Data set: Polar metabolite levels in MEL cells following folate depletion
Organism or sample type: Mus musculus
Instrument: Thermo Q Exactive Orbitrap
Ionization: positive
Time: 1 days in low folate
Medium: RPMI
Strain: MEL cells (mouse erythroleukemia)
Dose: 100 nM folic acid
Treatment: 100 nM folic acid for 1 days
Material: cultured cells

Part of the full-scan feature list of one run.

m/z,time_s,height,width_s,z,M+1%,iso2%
162.145,356,6.8e4,11,-,-,-
297.242,356,6.1e4,9,-,-,-
143.056,358,1.6e5,19,-,-,-
730.537,358,9.1e4,19,-,-,-
269.211,358,8.5e4,166,-,-,-
138.122,358,7.8e4,20,-,-,-
745.592,358,7.4e4,13,-,-,-
184.133,358,7.1e4,77,-,-,-
340.211,358,5.9e4,6,-,-,-
169.134,358,5.5e4,11,-,-,-
300.120,358,8.0e4,19,-,-,-
84.044,359,5.7e5,24,-,-,-
144.066,359,2.8e5,27,-,-,-
133.099,359,1.2e5,19,-,-,-
746.567,359,9.6e4,26,-,-,-
114.055,359,7.5e4,30,-,-,-
773.623,359,7.4e4,16,-,-,-
359.290,359,5.4e4,10,-,-,-
173.056,361,2.5e5,32,-,-,-
163.073,361,2.1e5,23,-,-,-
304.150,361,1.5e5,10,-,-,-
576.410,361,1.3e5,256,-,-,-
139.113,361,1.0e5,10,-,-,-
719.576,361,8.5e4,17,-,-,-
82.014,361,7.3e4,16,-,-,-
154.134,361,6.6e4,6,-,-,-
429.279,361,6.2e4,69,-,-,-
134.109,361,5.7e4,11,-,-,-
378.357,361,5.6e4,4,-,-,-
813.683,361,5.5e4,10,-,-,-
257.153,361,5.5e4,7,-,-,-
162.070,362,4.5e5,16,-,-,-
141.123,362,1.0e5,16,-,-,-
193.002,362,9.5e4,14,-,-,-
334.124,362,9.2e4,17,-,-,-
125.107,362,7.0e4,79,-,-,-
272.138,362,6.4e4,19,-,-,-
155.118,362,6.1e4,13,-,-,-
188.092,362,5.8e4,7,-,-,-
470.439,362,5.5e4,14,-,-,-
434.334,362,5.5e4,9,-,-,-
195.038,363,1.5e5,10,-,-,-
168.090,363,1.4e5,26,-,-,-
162.132,363,1.2e5,10,-,-,-
366.187,363,8.2e4,11,-,-,-
129.139,363,7.9e4,45,-,-,-
360.977,363,7.6e4,43,-,-,-
132.143,363,7.5e4,14,-,-,-
196.072,363,7.5e4,39,-,-,-
252.119,363,6.6e4,19,-,-,-
343.295,363,6.0e4,16,-,-,-
137.046,365,3.4e5,19,-,-,-
269.088,365,2.2e5,19,1,14,-
469.436,365,1.6e5,19,-,-,-
134.106,365,1.1e5,22,-,-,-
273.048,365,1.1e5,13,-,-,-
91.743,365,1.0e5,13,-,-,-
139.113,365,9.6e4,6,-,-,-
114.055,365,7.0e4,36,-,-,-
570.457,365,6.7e4,40,-,-,-
211.200,365,6.6e4,23,-,-,-
143.082,365,5.8e4,6,-,-,-
162.145,365,5.4e4,10,-,-,-
280.150,366,2.9e5,14,-,-,-
123.040,366,2.2e5,265,-,-,-
370.233,366,1.9e5,21,-,-,-
132.098,366,1.4e5,6,-,-,-
648.462,366,1.0e5,7,-,-,-
291.070,366,1.0e5,7,-,-,-
132.107,368,1.9e5,11,-,-,-
257.074,368,1.0e5,16,-,-,-
139.114,368,8.4e4,9,-,-,-
214.127,368,5.6e4,9,-,-,-
133.134,368,5.5e4,14,-,-,-
117.139,369,1.0e5,76,-,-,-
153.051,369,6.5e4,17,-,-,-
250.051,369,5.7e4,6,-,-,-
190.126,369,5.6e4,12,-,-,-
226.191,371,6.0e4,7,-,-,-
614.482,371,5.7e4,27,-,-,-
162.070,372,1.7e5,6,-,-,-
180.102,372,5.3e4,17,-,-,-
199.180,374,2.4e5,324,-,-,-
172.097,374,6.5e4,24,-,-,-
136.022,374,6.1e4,59,-,-,-
155.107,375,5.8e4,61,-,-,-
201.087,375,5.5e4,16,-,-,-
297.242,375,5.5e4,4,-,-,-
218.113,376,3.3e5,36,-,-,-
185.165,376,2.4e5,157,-,-,-
203.183,376,5.4e4,64,-,-,-
151.057,379,6.2e4,6,-,-,-
168.158,379,5.6e4,16,-,-,-
198.104,381,5.3e4,13,-,-,-
183.168,382,9.4e4,121,-,-,-
295.023,382,5.8e4,27,-,-,-
158.068,384,6.3e5,23,-,-,-
199.107,384,5.5e5,19,-,-,-
207.061,384,3.1e5,33,-,-,-
182.190,384,1.3e5,32,-,-,-
155.075,384,1.2e5,22,-,-,-
157.071,384,1.2e5,20,-,-,-
241.079,384,1.0e5,45,-,-,-
140.044,384,1.0e5,23,-,-,-
234.982,384,9.2e4,64,-,-,-
150.064,384,8.2e4,12,-,-,-
279.046,384,7.3e4,26,-,-,-
146.045,384,5.7e4,28,-,-,-
235.092,385,3.1e5,40,-,-,-
162.112,385,1.1e5,24,-,-,-
159.092,385,9.0e4,16,-,-,-
162.998,385,8.6e4,65,-,-,-
135.028,385,5.4e4,7,-,-,-
210.061,386,5.5e5,32,-,-,-
148.043,386,2.2e5,22,-,-,-
109.063,386,2.1e5,20,-,-,-
104.053,386,2.0e5,19,-,-,-
154.056,386,1.9e5,19,-,-,-
189.074,386,1.6e5,20,-,-,-
203.103,386,1.6e5,40,-,-,-
238.092,386,1.2e5,29,-,-,-
215.131,386,1.1e5,22,-,-,-
172.067,386,5.9e4,16,-,-,-
155.069,388,6.1e5,23,-,-,-
362.119,388,7.5e4,19,-,-,-
158.076,388,6.4e4,17,-,-,-
215.016,388,5.9e4,17,-,-,-
156.065,389,7.7e4,14,-,-,-
232.092,391,1.6e5,17,-,-,-
377.162,391,1.3e5,10,-,-,-
371.147,391,1.1e5,12,-,-,-
198.112,392,8.7e4,90,-,-,-
268.158,394,3.8e5,17,1,15,-
102.055,394,9.8e4,38,-,-,-
168.065,394,9.6e4,26,-,-,-
195.061,394,6.7e4,32,-,-,-
371.128,395,4.2e5,14,1,12,-
138.055,395,3.2e5,20,-,-,-
260.053,395,3.1e5,14,1,9,12
144.065,395,3.0e5,25,-,-,-
293.151,395,2.1e5,14,1,15,-
365.172,395,1.9e5,16,-,-,-
325.160,395,7.7e4,16,-,-,-
326.070,395,6.4e4,16,-,-,-
230.083,395,5.9e4,13,-,-,-
340.268,395,5.7e4,26,-,-,-
364.176,395,5.6e4,13,-,-,-
348.052,395,5.4e4,4,-,-,-
163.133,395,5.3e4,47,-,-,-
126.055,397,1.4e5,32,-,-,-
370.133,397,1.3e5,16,-,-,-
120.065,397,1.1e5,39,-,-,-
248.094,397,9.0e4,19,-,-,-
164.067,397,5.3e4,9,-,-,-
292.155,397,5.3e4,11,-,-,-
310.196,397,7.4e4,17,-,-,-
384.403,398,1.7e5,62,1,19,-
172.097,400,5.7e4,6,-,-,-
246.094,402,1.8e5,17,-,-,-
180.102,402,5.4e4,46,-,-,-
100.112,404,8.6e4,61,-,-,-
90.091,407,2.2e5,17,-,-,-
166.107,407,2.2e5,17,-,-,-
318.129,407,1.7e5,18,-,-,-
184.133,407,5.4e4,57,-,-,-
156.150,408,3.0e5,164,-,-,-
178.123,411,2.5e5,22,1,14,-
190.012,413,1.9e5,16,-,-,-
197.114,414,1.5e5,16,-,-,-
153.054,414,6.3e4,13,-,-,-
240.157,416,9.0e4,15,-,-,-
257.153,416,5.2e4,26,-,-,-
203.139,417,6.9e4,18,-,-,-
217.191,418,1.5e5,302,-,-,-
168.077,418,1.3e5,21,-,-,-
129.102,418,6.1e4,42,-,-,-
429.245,419,7.8e4,30,-,-,-
141.139,420,4.4e5,343,-,-,-
286.661,420,8.8e4,10,-,-,-
229.154,420,7.9e4,38,-,-,-
157.170,420,7.0e4,56,-,-,-
158.154,421,7.3e5,25,1,9,-
237.108,421,4.8e5,56,1,11,-
177.088,421,1.1e5,14,-,-,-
166.055,421,6.5e4,24,-,-,-
171.186,421,6.2e4,71,-,-,-
264.155,424,4.9e5,13,-,-,-
280.150,424,2.4e5,14,1,11,-
128.953,424,1.4e5,30,-,-,-
129.139,424,1.1e5,34,-,-,-
198.087,424,8.1e4,19,-,-,-
125.025,424,7.5e4,24,-,-,-
204.995,424,6.8e4,28,-,-,-
154.134,424,6.0e4,41,-,-,-
186.034,424,5.9e4,18,-,-,-
142.035,426,2.8e5,31,-,-,-
184.060,426,8.3e4,13,-,-,-
126.022,426,8.2e4,22,-,-,-
202.071,426,6.7e4,14,-,-,-
222.055,426,5.6e4,27,-,-,-
